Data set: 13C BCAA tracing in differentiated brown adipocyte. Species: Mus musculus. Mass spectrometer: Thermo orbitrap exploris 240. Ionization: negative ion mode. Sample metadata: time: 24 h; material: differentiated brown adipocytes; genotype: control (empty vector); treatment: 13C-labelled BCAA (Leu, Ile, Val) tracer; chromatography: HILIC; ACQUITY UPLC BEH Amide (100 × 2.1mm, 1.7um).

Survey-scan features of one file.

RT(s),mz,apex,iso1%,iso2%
443,246.9813,1.4e5,-,-
443,294.0362,1.3e5,-,-
443,198.0173,8.3e4,-,-
444,542.0809,2.3e5,-,-
444,278.0006,1.5e5,-,-
444,133.0334,1.3e5,-,-
444,564.0630,8.9e4,-,-
444,232.9791,8.4e4,-,-
444,172.9579,5.7e5,-,-
444,179.0561,3.3e5,-,-
444,146.9660,2.1e5,-,-
444,263.0126,9.7e4,-,-
444,258.0467,8.5e4,-,-
444,154.9474,8.2e4,-,-
444,264.1090,7.7e4,-,-
445,534.0972,1.9e5,-,-
445,181.0094,8.6e4,-,-
446,313.9311,1.8e5,20,-
446,280.0205,9.4e4,-,-
447,175.0360,8.5e5,10,-
447,258.0385,3.4e5,8,-
447,308.0560,2.4e5,15,-
447,240.8708,2.0e5,-,-
447,238.8701,1.4e5,-,-
447,237.8713,1.3e5,-,-
447,234.8722,1.2e5,-,-
447,272.0889,1.2e5,17,-
447,158.0094,8.8e4,-,-
447,236.8705,7.6e4,-,-
448,179.0381,1.3e5,-,-
448,116.0354,1.3e5,-,-
448,242.8728,8.1e4,-,-
449,110.9853,6.6e5,-,-
449,343.0688,4.7e5,15,11
449,374.0660,2.5e5,-,-
449,425.0722,1.1e5,-,-
449,353.0768,7.3e5,17,10
449,192.9883,2.2e5,-,-
449,375.0588,1.2e5,20,-
450,304.1152,4.1e5,17,-
450,403.5553,2.9e5,35,-
450,399.0460,1.8e5,-,-
450,191.0197,1.6e5,14,-
450,203.0674,1.2e5,-,-
450,243.0987,1.1e5,-,-
450,808.1191,1.0e5,-,-
450,356.8812,8.7e4,-,-
450,320.0560,8.6e4,-,-
451,78.9590,5.0e5,-,-
451,188.9626,1.6e5,-,-
451,266.9400,1.3e5,-,-
451,244.9598,7.6e4,-,-
452,194.9059,9.6e5,-,-
452,112.9856,5.9e5,-,-
452,482.1450,4.7e5,24,14
452,88.0404,3.7e5,-,-
452,192.9883,2.8e5,-,-
452,219.0622,1.5e5,-,-
452,274.9916,1.4e5,-,-
452,504.1267,1.2e5,-,-
452,288.9498,1.0e5,-,-
452,296.9735,1.0e5,-,-
452,196.9943,9.2e4,-,-
453,172.9579,6.1e5,-,-
453,235.9536,6.0e5,-,-
453,88.9880,3.8e5,-,-
453,440.1323,3.7e5,-,-
453,116.9286,2.0e5,-,-
453,272.8833,1.7e5,-,-
453,195.9058,1.5e5,10,-
453,219.5626,1.4e5,-,-
453,236.9531,1.2e5,-,-
453,307.1149,8.6e4,-,-
453,208.9346,8.2e4,-,-
454,129.0192,1.1e6,-,-
454,225.0994,2.1e5,-,-
454,154.0622,2.1e5,-,-
454,516.0539,7.8e4,-,-
454,85.0295,1.1e6,-,-
454,96.9601,4.7e5,-,-
454,188.0200,1.7e5,-,-
455,155.0018,9.1e5,-,-
455,282.9484,1.2e5,-,-
456,216.9093,4.5e5,-,-
456,131.0261,3.9e5,-,-
456,86.0328,3.7e5,-,-
456,537.0968,2.6e5,32,-
456,200.9452,2.4e5,-,-
456,113.0155,8.0e4,-,-
457,563.1239,8.4e5,29,20
457,346.0553,7.0e5,13,-
457,444.0230,3.3e5,-,-
457,661.0913,3.3e5,-,-
457,238.8915,1.9e5,-,-
457,456.8080,1.8e5,-,-
457,218.9444,9.1e4,-,-
458,314.8771,8.2e5,-,-
458,112.9856,7.1e5,4,-
458,336.8591,5.1e5,-,-
458,173.0146,2.0e5,-,-
